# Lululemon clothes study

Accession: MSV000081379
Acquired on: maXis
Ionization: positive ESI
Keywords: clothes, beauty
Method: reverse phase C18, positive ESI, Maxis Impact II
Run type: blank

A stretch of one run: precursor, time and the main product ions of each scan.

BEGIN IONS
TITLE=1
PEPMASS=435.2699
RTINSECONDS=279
125.0996 7
181.0870 8
210.1053 9
215.1418 11
227.1328 10
229.1453 10
245.1430 11
279.1349 7
301.1046 7
399.2409 9
427.2717 8
433.2259 9
433.2593 14
435.2716 100
END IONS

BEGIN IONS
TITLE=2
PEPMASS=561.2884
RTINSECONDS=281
125.0950 42
157.0856 50
184.0684 40
189.1089 69
199.0962 52
213.1129 100
227.1275 83
228.1315 41
369.1891 62
383.2071 52
384.2025 39
387.1997 65
401.2182 64
525.2574 42
END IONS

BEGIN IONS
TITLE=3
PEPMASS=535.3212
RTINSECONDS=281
107.0867 23
122.0819 18
184.0721 54
195.1429 20
249.1506 26
335.1842 21
393.2248 26
419.2319 27
424.1567 22
518.3223 41
521.3176 24
533.2688 34
533.3029 38
535.3206 100
END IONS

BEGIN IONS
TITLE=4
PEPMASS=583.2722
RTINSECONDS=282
107.0878 20
156.0922 15
174.0945 14
193.1176 27
221.1704 17
277.1755 24
305.1790 15
387.2515 14
388.6872 18
389.2763 16
393.3023 17
395.1687 28
581.3252 20
583.2708 100
END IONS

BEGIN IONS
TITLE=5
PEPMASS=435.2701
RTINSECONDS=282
85.0655 19
93.0681 16
109.0848 18
119.0796 15
121.0654 19
147.1163 18
149.1377 15
228.1490 17
263.1376 16
305.1616 16
389.2292 16
419.2425 17
433.2533 26
435.2709 100
END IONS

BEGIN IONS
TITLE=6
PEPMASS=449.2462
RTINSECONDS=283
133.0676 100
134.0769 32
173.1341 33
197.1178 33
237.1090 35
252.1611 34
319.1787 33
333.2343 32
351.2073 34
429.1841 48
431.2562 44
447.1771 33
447.2376 37
447.2744 44
END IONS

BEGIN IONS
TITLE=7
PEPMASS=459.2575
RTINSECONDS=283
147.0799 30
222.1516 32
227.1333 49
245.1403 51
247.1422 30
253.1424 96
422.2683 32
423.2364 39
423.2598 54
441.1898 30
441.2398 100
442.2573 34
457.1686 56
457.2093 33
END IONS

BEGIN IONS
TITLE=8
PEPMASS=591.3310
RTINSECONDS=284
183.0605 41
197.0785 51
219.1314 62
227.1293 50
245.1338 63
333.1633 43
335.1818 40
373.2242 71
401.2365 44
431.2253 52
432.1180 46
573.3320 60
574.3466 44
589.3044 100
END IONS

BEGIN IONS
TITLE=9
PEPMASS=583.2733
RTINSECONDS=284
145.0989 27
173.1346 31
199.1274 31
228.0706 28
245.0708 28
337.0992 31
359.6809 27
415.2305 47
437.2143 34
545.3605 29
580.3685 33
581.2987 41
581.3512 29
583.2723 100
END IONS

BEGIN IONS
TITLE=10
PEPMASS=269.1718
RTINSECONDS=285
95.0844 7
119.0838 9
124.1235 8
125.0950 7
151.1359 7
157.1162 7
195.1401 7
223.1302 38
227.0700 8
233.1449 7
237.1209 10
245.0426 7
263.0488 8
269.1721 100
END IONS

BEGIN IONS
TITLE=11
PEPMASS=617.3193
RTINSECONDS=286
167.0677 29
227.1301 100
234.0859 24
245.1364 31
307.1548 35
362.1935 24
411.1989 32
415.2377 48
429.2166 27
581.2430 33
581.2988 65
599.3359 25
615.3076 35
615.3564 29
END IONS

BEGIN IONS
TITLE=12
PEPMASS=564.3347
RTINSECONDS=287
99.0438 47
104.1053 48
149.0963 47
155.1060 47
158.0640 46
203.1211 46
347.1818 57
355.2105 51
363.1606 58
415.2309 54
529.2964 100
547.3152 69
561.3297 52
562.3398 70
END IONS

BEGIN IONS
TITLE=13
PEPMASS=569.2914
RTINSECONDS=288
85.0656 20
142.1255 20
202.1148 20
203.1013 26
207.1027 35
217.1404 25
448.8657 27
535.3390 22
551.3113 21
566.3267 22
566.3772 30
567.3149 47
567.3588 26
569.2948 100
END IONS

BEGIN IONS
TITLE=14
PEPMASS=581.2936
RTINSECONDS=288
163.0807 24
191.1303 22
209.1569 24
265.1043 22
333.1654 21
341.1625 29
395.1987 23
421.1935 33
428.2194 26
475.1976 23
479.2827 22
562.3549 21
579.3577 36
581.2957 100
END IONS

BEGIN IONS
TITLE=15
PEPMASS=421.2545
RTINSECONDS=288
107.0704 13
120.0836 18
123.1141 24
166.0852 13
209.0791 29
235.1414 16
238.1774 15
242.1494 14
273.1586 15
277.0761 12
290.1212 14
317.6615 14
419.2458 22
421.2557 100
END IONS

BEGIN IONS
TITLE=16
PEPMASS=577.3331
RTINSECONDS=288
84.0529 18
221.0982 18
245.1382 19
269.1415 19
326.1652 20
331.6695 19
347.2143 23
363.2145 27
479.2827 18
557.3280 19
574.3525 22
575.3206 48
575.3608 27
577.3326 100
END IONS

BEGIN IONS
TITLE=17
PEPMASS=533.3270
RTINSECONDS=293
83.0534 49
176.1392 53
184.0722 74
189.1109 58
213.1302 49
219.0871 51
277.1405 60
319.1640 100
345.2366 51
477.3250 60
513.3230 74
530.2594 57
531.2551 53
531.2949 58
END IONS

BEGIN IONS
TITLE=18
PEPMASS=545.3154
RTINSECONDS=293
97.0658 46
99.0456 46
101.0815 47
113.0999 51
143.1069 78
227.1279 78
246.1193 45
337.1094 71
407.7608 57
463.2843 52
528.3145 48
543.2633 45
543.3107 100
543.3292 71
END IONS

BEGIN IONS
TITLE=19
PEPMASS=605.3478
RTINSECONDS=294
173.1122 73
213.1088 66
227.1327 86
246.1352 56
369.2353 74
414.2674 62
445.2418 53
446.2400 57
569.3258 63
570.3003 58
571.3429 61
588.3361 67
603.3620 79
605.3440 100
END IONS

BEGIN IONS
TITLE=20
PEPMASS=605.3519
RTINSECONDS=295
125.0972 36
171.1064 51
183.0973 36
227.1282 100
251.1277 36
387.2392 49
388.2431 57
417.2356 40
423.2017 51
439.7309 36
445.2457 48
586.3763 41
587.3148 41
603.3628 96
END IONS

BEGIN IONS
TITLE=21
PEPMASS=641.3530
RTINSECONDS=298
151.1116 17
167.1132 18
236.1409 17
245.1146 20
251.0870 18
305.1788 17
427.2814 20
453.2424 17
457.2328 17
567.2784 26
605.4083 17
638.3415 18
639.3328 28
641.3535 100
END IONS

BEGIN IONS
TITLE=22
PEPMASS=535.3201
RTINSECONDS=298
123.0786 20
143.1065 27
184.0734 20
190.1320 21
208.1125 20
233.1483 32
245.1347 21
249.1500 22
255.0406 21
272.0832 21
281.1683 22
448.1863 21
533.3124 61
535.3237 100
END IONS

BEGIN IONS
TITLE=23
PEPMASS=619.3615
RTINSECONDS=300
112.0942 71
183.1107 65
227.1281 100
246.1510 64
283.1454 71
301.1256 64
343.2365 64
355.2134 95
439.2362 78
446.7628 75
565.3265 76
616.3292 84
616.3500 78
617.3722 98
END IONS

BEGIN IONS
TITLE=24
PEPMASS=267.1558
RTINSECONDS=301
97.0678 20
133.0790 22
133.1019 17
135.1129 19
169.0884 27
173.0999 21
182.1256 16
184.0549 20
203.1493 21
233.0509 16
246.1289 28
249.1248 28
251.1973 20
267.1544 100
END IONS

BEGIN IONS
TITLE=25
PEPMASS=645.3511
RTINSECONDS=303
125.0973 29
169.1044 21
189.1146 25
213.1127 23
227.1281 100
253.1428 44
255.2092 19
261.0395 34
397.2184 21
415.2363 19
441.2462 25
459.2600 21
629.3508 39
643.3666 29
END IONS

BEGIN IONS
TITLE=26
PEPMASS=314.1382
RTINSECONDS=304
97.1031 22
149.0645 27
151.1433 22
163.1516 25
179.0666 26
179.1012 25
195.0289 26
195.1402 36
215.0820 26
279.2046 22
295.1969 30
295.2295 27
301.0768 28
314.1410 100
END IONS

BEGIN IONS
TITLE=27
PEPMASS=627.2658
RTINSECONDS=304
209.0759 36
213.1111 48
227.1292 55
231.0509 34
346.1384 33
457.1747 40
509.3152 32
512.2318 37
607.3164 33
624.2877 55
624.2984 38
625.3192 100
625.3966 49
627.2729 58
END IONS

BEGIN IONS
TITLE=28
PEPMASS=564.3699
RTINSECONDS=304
133.0651 35
133.1019 34
152.0751 35
187.1123 62
188.1353 34
233.0234 35
307.1962 38
386.6908 49
405.2313 38
483.3582 42
561.3379 100
562.2359 35
562.3337 40
562.8074 38
END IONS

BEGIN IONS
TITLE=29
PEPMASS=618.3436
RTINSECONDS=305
181.0841 25
227.1275 48
337.1019 24
353.1659 25
396.2097 25
397.2208 23
413.2159 100
435.1987 24
583.3052 65
585.3600 25
601.3258 31
602.3197 25
616.3273 33
618.3502 29
END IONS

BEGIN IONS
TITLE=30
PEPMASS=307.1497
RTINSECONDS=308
173.1158 33
203.1296 30
209.0504 35
209.1540 35
209.9583 35
227.0555 34
231.0974 37
235.1108 33
236.1087 37
237.1060 31
245.0694 75
263.0791 100
294.1615 30
307.1507 30
END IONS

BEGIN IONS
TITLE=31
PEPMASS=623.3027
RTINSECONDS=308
227.1288 45
234.1591 31
240.1466 31
281.1217 39
393.9622 32
549.3914 34
551.7371 41
620.3345 42
620.3901 35
621.3284 62
621.3723 50
621.3871 40
621.4019 55
623.3033 100
END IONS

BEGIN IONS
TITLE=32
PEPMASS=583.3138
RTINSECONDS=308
95.1138 31
119.0971 31
125.0631 37
137.1228 33
147.1260 33
165.1190 36
227.1308 38
231.0944 32
239.1342 38
254.2114 33
285.1226 37
307.1443 32
343.1185 33
581.2956 100
END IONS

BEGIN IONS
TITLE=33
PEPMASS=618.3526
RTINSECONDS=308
125.0945 62
153.0894 100
171.1014 63
227.1270 89
295.1837 56
355.1783 68
379.2827 54
387.2359 77
413.2206 54
581.3308 68
582.3309 56
583.3108 99
599.3141 62
616.3295 56
END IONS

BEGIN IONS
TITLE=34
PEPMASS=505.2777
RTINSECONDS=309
129.0890 22
246.2133 22
274.1400 23
290.1684 24
291.1140 22
293.2069 22
317.1712 75
318.1785 31
343.2325 22
345.2093 22
441.3404 22
503.2609 33
503.2988 61
505.2767 100
END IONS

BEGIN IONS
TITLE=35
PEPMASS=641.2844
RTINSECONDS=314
184.0790 12
227.0576 23
227.1283 25
245.0651 24
263.0809 21
267.0929 13
301.0959 17
397.1495 17
450.2917 13
453.1826 40
471.1884 15
509.3416 13
639.4368 12
641.2845 100
END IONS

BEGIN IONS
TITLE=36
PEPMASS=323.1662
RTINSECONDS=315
99.0814 16
107.0516 15
133.0637 29
167.0739 17
176.0844 49
177.0901 19
211.0937 17
231.1365 19
243.1026 19
259.1707 18
279.1828 15
321.1493 19
321.2040 24
323.1634 100
END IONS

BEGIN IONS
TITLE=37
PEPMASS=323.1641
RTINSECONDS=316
107.0506 12
110.0647 11
151.0751 14
161.0596 23
167.0694 9
177.0873 17
195.0822 11
202.1036 10
203.1060 16
231.1188 10
253.1205 12
281.1180 12
321.2047 19
323.1652 100
END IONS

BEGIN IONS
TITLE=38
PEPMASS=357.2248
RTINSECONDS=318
99.0417 20
121.1113 25
142.0968 20
148.0863 26
175.0968 20
189.1227 23
201.1304 21
205.1210 26
240.1389 23
261.0836 22
261.1125 28
287.1502 20
291.1597 20
357.2268 100
END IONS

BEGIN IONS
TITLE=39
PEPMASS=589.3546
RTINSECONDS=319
189.1106 47
203.1275 46
213.1235 42
227.1232 81
245.1343 68
369.2278 38
383.2410 72
388.2382 35
401.2560 100
415.2337 41
569.3372 40
570.3340 41
571.3427 90
572.3495 71
END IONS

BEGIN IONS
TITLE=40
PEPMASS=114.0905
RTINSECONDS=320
97.0499 31
114.0929 100
END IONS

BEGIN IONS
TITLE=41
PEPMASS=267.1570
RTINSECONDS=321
112.0835 21
121.1004 14
139.1120 19
155.0712 18
160.8426 17
163.1084 11
167.1440 14
175.1469 16
195.0985 9
223.1420 18
251.1310 16
251.2004 28
265.1278 10
267.1569 100
END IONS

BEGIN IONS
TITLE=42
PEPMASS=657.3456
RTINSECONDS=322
227.1294 91
338.1069 44
339.1111 42
340.1100 44
347.2138 27
397.2245 35
415.2340 42
451.2328 31
469.2403 100
470.2510 66
639.3313 55
640.3428 32
642.4105 26
655.3744 28
END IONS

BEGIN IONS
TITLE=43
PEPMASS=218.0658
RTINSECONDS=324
105.0346 100
105.0563 23
106.0375 44
125.0973 27
127.0786 21
160.9942 29
179.0015 34
184.1117 30
195.0494 26
197.0123 62
198.0049 31
204.0517 36
215.0227 63
216.0177 22
END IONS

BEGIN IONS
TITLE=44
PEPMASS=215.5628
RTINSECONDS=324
97.1031 27
105.0346 100
109.1055 22
111.0360 24
151.1140 23
165.9721 17
177.0417 22
179.0013 21
186.0461 33
194.9706 25
195.0457 46
196.9778 19
197.0086 22
204.0586 25
END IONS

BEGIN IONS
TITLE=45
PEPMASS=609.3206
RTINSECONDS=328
105.0664 29
107.0887 31
125.0972 27
141.0565 29
171.1050 28
237.1055 34
293.2087 28
362.2685 28
369.2502 28
429.1049 32
489.7891 28
503.2835 37
607.3083 100
609.3237 87
END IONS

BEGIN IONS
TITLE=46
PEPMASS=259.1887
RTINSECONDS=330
122.0995 78
125.0950 72
135.0851 66
143.1074 75
161.1305 100
165.1300 91
171.1056 84
203.1803 91
211.2121 69
215.1169 53
225.1510 78
225.1834 69
241.0067 69
243.1695 72
END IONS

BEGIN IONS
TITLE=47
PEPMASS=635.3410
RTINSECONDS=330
99.0417 10
249.1104 16
279.1614 8
323.6664 9
337.1043 13
409.2180 15
447.2527 10
448.2299 8
497.2707 13
503.3332 8
632.3741 10
633.3628 14
633.4241 9
635.3422 100
END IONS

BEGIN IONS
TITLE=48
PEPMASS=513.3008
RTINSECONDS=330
97.0658 21
99.0834 19
181.0870 19
183.1132 21
194.0762 22
195.1096 26
207.1425 26
242.2916 19
284.1288 19
461.2441 21
467.2656 55
511.2853 19
511.3370 23
513.3044 100
END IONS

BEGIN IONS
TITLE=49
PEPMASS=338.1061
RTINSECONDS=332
120.1095 80
121.1002 78
127.0741 70
209.0440 68
209.0987 73
229.0789 90
231.1957 80
259.2106 78
268.1517 75
273.1841 88
291.1967 100
320.6669 93
321.2123 65
336.2394 70
END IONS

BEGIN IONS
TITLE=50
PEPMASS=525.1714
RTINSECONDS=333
106.0461 5
213.1497 3
251.1590 3
279.2009 3
349.2348 4
360.2731 7
361.2394 3
361.2805 5
427.3202 4
507.5184 3
509.2291 4
522.3085 4
523.3166 4
525.1716 100
END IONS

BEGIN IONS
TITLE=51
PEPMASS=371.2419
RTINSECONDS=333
97.0979 27
119.0489 42
143.1025 32
189.1167 26
207.1450 29
209.1217 32
212.1159 27
227.1328 28
227.1778 29
236.1403 46
244.0738 24
320.1250 28
369.2333 35
371.2421 100
END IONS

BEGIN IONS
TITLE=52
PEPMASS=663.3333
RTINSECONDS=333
95.0833 7
197.1200 6
207.0965 8
227.1274 8
255.2086 6
364.2115 8
387.2348 7
415.2348 8
446.2438 7
475.2293 22
476.2372 11
661.3865 15
661.7894 7
663.3330 100
END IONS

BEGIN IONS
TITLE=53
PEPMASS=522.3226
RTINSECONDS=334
83.0496 51
149.0584 84
181.0893 46
184.0710 40
193.0867 74
207.1307 40
223.1080 39
223.1705 39
293.0975 49
349.2014 39
360.2693 100
361.2682 50
424.4680 39
506.3167 48
END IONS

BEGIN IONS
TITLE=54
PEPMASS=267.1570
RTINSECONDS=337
110.0330 12
113.0553 15
123.0873 16
139.0743 16
161.1355 15
167.0923 16
209.1189 16
209.1852 10
221.0752 15
249.0993 13
249.1509 21
256.0972 16
265.1470 11
267.1574 100
END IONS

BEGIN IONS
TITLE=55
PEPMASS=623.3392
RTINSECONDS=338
144.0930 12
155.0958 12
235.0828 11
289.1749 17
365.2310 11
367.1670 12
436.2305 18
437.2132 11
564.2819 12
599.3392 11
608.8397 12
621.3261 14
621.3773 13
623.3381 100
END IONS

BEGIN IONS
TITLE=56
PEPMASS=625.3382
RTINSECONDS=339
122.0776 63
163.1110 85
183.0944 64
227.1275 88
267.1161 61
299.2012 68
337.1064 61
351.2256 63
420.2859 64
423.2387 58
587.3968 61
605.4162 59
623.3484 100
623.3851 81
END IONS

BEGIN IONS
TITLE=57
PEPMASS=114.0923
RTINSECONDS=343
96.0853 15
114.0907 100
END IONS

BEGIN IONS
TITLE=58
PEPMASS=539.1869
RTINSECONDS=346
99.0437 7
141.0897 9
165.1418 7
171.0726 8
172.0978 7
175.0784 8
219.1762 8
269.1771 10
293.2065 8
331.1180 8
374.6809 9
440.2407 7
479.3126 11
539.1894 100
END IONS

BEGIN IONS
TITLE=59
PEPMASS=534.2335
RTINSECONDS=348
105.0354 17
149.0600 100
163.1491 24
185.0857 19
193.0815 27
221.0547 17
227.1212 24
245.1406 29
261.1061 19
307.1192 45
345.1796 18
347.2177 31
399.1927 17
532.3643 19
END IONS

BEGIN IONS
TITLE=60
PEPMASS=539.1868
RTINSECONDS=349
106.0261 15
121.1049 16
125.0965 17
149.0623 21
181.0523 18
251.1723 19
264.1885 16
267.1696 16
282.2078 16
297.1542 16
409.0854 16
536.3331 17
537.3420 16
539.1891 100
END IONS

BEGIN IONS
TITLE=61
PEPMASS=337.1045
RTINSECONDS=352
95.0457 25
99.0793 25
129.0707 27
135.0411 22
141.0967 26
178.0792 20
204.0442 21
247.0950 25
251.1592 21
278.1373 23
287.1534 20
303.2645 20
335.2547 22
337.1071 100
END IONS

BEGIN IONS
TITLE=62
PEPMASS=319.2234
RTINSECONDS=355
109.8746 4
123.0832 9
143.1697 4
174.9575 12
207.0139 16
265.1412 18
275.2493 17
301.2146 30
302.2180 16
303.1993 8
303.2305 19
317.1718 12
317.2180 14
319.2223 100
END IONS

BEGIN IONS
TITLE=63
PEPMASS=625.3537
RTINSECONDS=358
179.1388 16
228.0859 16
326.1615 16
376.1669 15
379.2167 18
409.2185 15
437.2592 22
453.2458 15
462.2117 16
507.3538 15
563.3549 21
623.3464 27
623.3617 15
625.3572 100
END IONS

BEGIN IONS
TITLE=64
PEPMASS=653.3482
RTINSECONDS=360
93.0795 11
191.0969 9
227.1284 11
237.1608 9
242.1799 9
245.1300 10
275.2026 9
314.6864 9
337.0985 10
398.2531 10
437.2176 10
465.2488 19
476.8044 9
653.3494 100
END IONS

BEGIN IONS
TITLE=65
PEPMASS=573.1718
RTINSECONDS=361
95.0846 4
205.0384 4
228.1308 4
233.0810 10
234.0827 6
253.1359 4
255.1519 4
293.1749 4
313.2788 11
365.1353 8
367.1751 4
423.1978 4
451.1354 4
573.1754 100
END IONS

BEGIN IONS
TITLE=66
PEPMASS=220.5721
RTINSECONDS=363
105.0351 73
106.0220 20
106.0382 24
151.1533 26
160.9842 39
163.0773 36
171.0076 26
178.9943 23
180.0141 27
197.0109 54
214.9859 22
215.0231 100
216.0179 19
218.0687 21
END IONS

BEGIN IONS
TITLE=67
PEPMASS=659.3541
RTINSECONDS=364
209.1626 7
227.2895 8
233.1484 7
235.1535 7
260.1483 7
315.1977 7
317.2083 13
365.1361 100
366.1378 15
366.1699 12
367.1482 8
447.2889 8
470.3477 7
471.3102 7
END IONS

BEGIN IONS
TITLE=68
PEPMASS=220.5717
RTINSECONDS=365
105.0343 100
106.0343 16
160.9881 16
163.0781 38
178.1326 18
179.0013 36
197.0126 26
200.0589 28
203.1097 18
209.0631 41
214.0205 16
215.0243 66
218.0657 28
219.0137 19
END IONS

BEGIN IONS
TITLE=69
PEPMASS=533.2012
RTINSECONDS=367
105.0342 49
106.0363 46
129.0912 26
163.0526 26
163.0794 59
165.0882 35
362.0757 28
362.1289 100
373.2227 35
399.1143 29
500.7230 28
503.1369 49
521.1474 30
531.3616 33
END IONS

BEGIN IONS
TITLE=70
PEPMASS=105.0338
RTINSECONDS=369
95.0477 12
105.0345 100
END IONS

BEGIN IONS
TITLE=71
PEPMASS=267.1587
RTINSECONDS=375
97.1010 31
98.0334 18
123.0807 27
138.1272 22
149.1398 26
157.0987 19
219.1400 33
228.2298 22
230.1956 17
232.1456 25
233.2301 27
249.1371 25
249.1905 13
267.1576 100
END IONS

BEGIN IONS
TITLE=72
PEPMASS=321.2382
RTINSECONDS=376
135.0805 28
155.0712 22
155.1059 15
165.1137 23
191.1052 17
207.1368 14
215.1375 26
217.0550 19
281.2015 23
303.2335 23
305.1743 16
319.1891 19
319.2268 38
321.2415 100
END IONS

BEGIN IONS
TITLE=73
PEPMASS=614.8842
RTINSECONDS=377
147.0801 76
175.1498 49
177.0966 49
211.1112 51
221.1201 51
240.1269 51
247.2073 65
271.1512 77
337.1051 100
371.2546 60
438.3609 51
597.4449 52
612.4188 64
614.8928 89
END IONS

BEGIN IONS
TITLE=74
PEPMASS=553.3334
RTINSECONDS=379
127.1505 13
184.9586 11
197.0395 11
201.1307 11
223.1027 16
273.2210 11
288.1368 13
344.2690 12
365.2280 16
370.9898 13
551.3367 60
551.7905 13
551.8316 15
553.3341 100
END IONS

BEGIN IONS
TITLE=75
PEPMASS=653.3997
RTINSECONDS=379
97.0698 9
184.0749 40
227.0644 9
229.1259 11
243.1544 10
418.2678 10
483.3764 11
485.3048 10
609.3552 31
610.3972 12
623.8162 11
650.4017 10
651.3658 9
653.4047 100
END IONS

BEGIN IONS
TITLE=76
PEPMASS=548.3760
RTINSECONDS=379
133.0897 72
149.0599 86
163.0755 100
185.0968 63
223.1295 60
227.0644 61
254.1510 60
269.1545 75
343.2439 95
347.2105 54
361.2352 60
477.2878 61
515.3572 54
545.3583 56
END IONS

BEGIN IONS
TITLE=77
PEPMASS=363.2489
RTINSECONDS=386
121.1027 33
149.1353 18
168.0827 24
209.0561 21
213.0951 34
215.1437 18
219.0491 24
243.2104 21
251.1250 22
259.1953 23
269.1513 24
335.6782 27
342.2006 24
363.2519 100
END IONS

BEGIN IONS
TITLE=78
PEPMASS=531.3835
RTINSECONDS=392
133.0851 18
147.1355 12
189.1145 8
227.1339 11
254.1413 9
259.1116 10
274.1400 8
480.3465 8
487.2850 8
496.2765 8
507.5283 11
513.3414 8
529.3437 15
531.3866 100
END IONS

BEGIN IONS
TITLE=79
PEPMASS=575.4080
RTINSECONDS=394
115.0760 9
143.1076 10
167.1080 9
232.1246 9
269.0758 9
311.2656 15
337.1030 13
363.2830 11
365.2609 9
386.2838 9
475.7702 11
568.8143 9
573.3893 11
575.4114 100
END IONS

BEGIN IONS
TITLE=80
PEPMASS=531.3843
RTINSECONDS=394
95.0865 8
133.0870 11
189.1193 9
220.1497 8
252.1230 8
293.2200 12
323.2402 9
327.2507 8
344.1481 8
349.2058 9
418.2064 8
453.3615 8
455.3523 8
531.3842 100
END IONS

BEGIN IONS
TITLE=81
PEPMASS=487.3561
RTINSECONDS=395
133.0859 13
134.0894 13
144.0788 14
145.1037 11
149.1376 11
201.2068 11
218.9576 11
249.1405 12
261.1094 15
297.2776 12
390.2904 11
446.2111 16
481.7180 11
487.3606 100
END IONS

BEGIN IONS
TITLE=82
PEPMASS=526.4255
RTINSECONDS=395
85.0985 64
124.0770 64
126.1061 59
177.1103 66
203.0471 55
227.1263 100
227.2293 59
228.1338 66
281.1782 71
425.2898 57
507.3912 100
509.3515 71
509.4020 83
510.3852 79
END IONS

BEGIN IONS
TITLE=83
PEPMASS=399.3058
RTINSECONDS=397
163.1160 10
168.9846 8
209.1564 6
213.0975 8
227.0610 7
269.1801 6
284.1376 7
321.1915 8
335.1779 9
335.2180 6
365.2997 8
379.8406 7
384.2157 7
399.3082 100
END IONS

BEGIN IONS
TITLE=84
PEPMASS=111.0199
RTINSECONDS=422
93.9345 79
100.0156 100
100.8934 32
100.9474 59
100.9754 71
104.8522 29
END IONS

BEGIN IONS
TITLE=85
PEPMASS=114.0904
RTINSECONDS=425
113.0723 20
114.0912 100
END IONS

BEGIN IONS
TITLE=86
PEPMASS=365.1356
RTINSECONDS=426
93.0679 25
99.0476 22
137.0549 21
208.1036 36
217.1957 24
239.9721 25
241.1829 29
269.1801 24
303.2402 22
307.2728 24
326.7977 20
345.7048 26
363.2539 27
365.1371 100
END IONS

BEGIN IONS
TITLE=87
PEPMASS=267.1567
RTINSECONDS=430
181.1243 24
193.0952 23
249.1466 16
250.1535 19
267.1582 100
END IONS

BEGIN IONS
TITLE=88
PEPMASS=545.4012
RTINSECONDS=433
130.0569 13
184.1116 16
208.1411 13
273.1844 14
291.1460 14
292.9293 13
313.2538 14
347.1803 13
383.3032 24
463.3163 13
542.3392 14
543.2834 20
543.3366 15
545.4023 100
END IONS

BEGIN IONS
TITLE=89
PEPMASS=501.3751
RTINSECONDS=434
97.0698 20
127.1347 20
129.0551 22
149.0768 16
183.1025 32
187.1179 19
207.1340 16
209.1164 20
291.2278 16
299.2036 16
315.2310 16
499.2892 19
499.3743 23
501.3756 100
END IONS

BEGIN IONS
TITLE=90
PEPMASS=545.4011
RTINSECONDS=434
182.0773 13
197.1373 20
247.1297 17
253.0441 16
265.1410 23
269.1511 16
313.2752 15
345.2130 17
361.0344 14
374.2264 13
382.0722 19
402.2226 16
543.3716 18
545.4039 100
END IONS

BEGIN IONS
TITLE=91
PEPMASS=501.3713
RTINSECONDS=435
109.0972 22
189.0899 20
203.0273 24
224.0942 21
250.2356 17
261.1062 27
266.1277 22
353.2016 22
355.2863 19
465.3121 18
494.2336 20
499.3025 24
499.3640 30
501.3770 100
END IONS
